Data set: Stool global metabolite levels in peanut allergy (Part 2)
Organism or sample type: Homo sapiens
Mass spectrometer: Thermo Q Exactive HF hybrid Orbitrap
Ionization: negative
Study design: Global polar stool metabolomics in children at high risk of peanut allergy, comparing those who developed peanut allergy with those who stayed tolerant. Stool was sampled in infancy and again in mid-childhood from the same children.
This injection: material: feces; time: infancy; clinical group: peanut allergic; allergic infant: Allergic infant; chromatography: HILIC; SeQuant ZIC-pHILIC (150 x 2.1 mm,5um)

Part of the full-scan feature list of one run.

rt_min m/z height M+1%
5.04 121.0286 1.5e5 -
5.04 135.0445 8.4e4 -
5.04 143.0705 7.0e4 -
5.04 172.1101 6.7e4 -
5.04 125.0091 6.3e4 -
5.04 272.1616 4.6e4 -
5.04 266.1032 4.3e4 -
5.04 280.1187 4.2e4 -
5.06 363.1085 1.9e5 -
5.06 176.0380 9.6e4 -
5.06 177.0101 7.7e4 -
5.06 180.0600 6.2e4 -
5.06 168.0118 5.6e4 -
5.06 142.0503 5.5e4 -
5.06 367.2122 5.4e4 -
5.06 273.0616 4.7e4 -
5.06 113.0126 4.6e4 -
5.08 131.0342 1.5e5 -
5.08 195.0657 1.2e5 -
5.08 243.0443 1.1e5 -
5.08 235.0820 1.1e5 -
5.08 115.0756 9.2e4 -
5.08 175.0610 8.5e4 -
5.08 271.0646 8.0e4 -
5.08 143.0343 7.8e4 -
5.08 205.0173 7.4e4 -
5.08 119.0343 5.1e4 -
5.08 167.0536 4.5e4 -
5.08 361.2230 4.4e4 -
5.08 126.0552 4.2e4 -
5.10 385.1136 2.3e5 20
5.10 202.0714 1.4e5 -
5.10 161.0450 1.2e5 -
5.10 138.0550 8.5e4 -
5.10 142.0582 7.8e4 -
5.10 128.0790 7.5e4 -
5.10 197.0446 6.9e4 -
5.10 200.0559 6.8e4 -
5.10 243.0872 6.6e4 -
5.10 127.0394 5.9e4 -
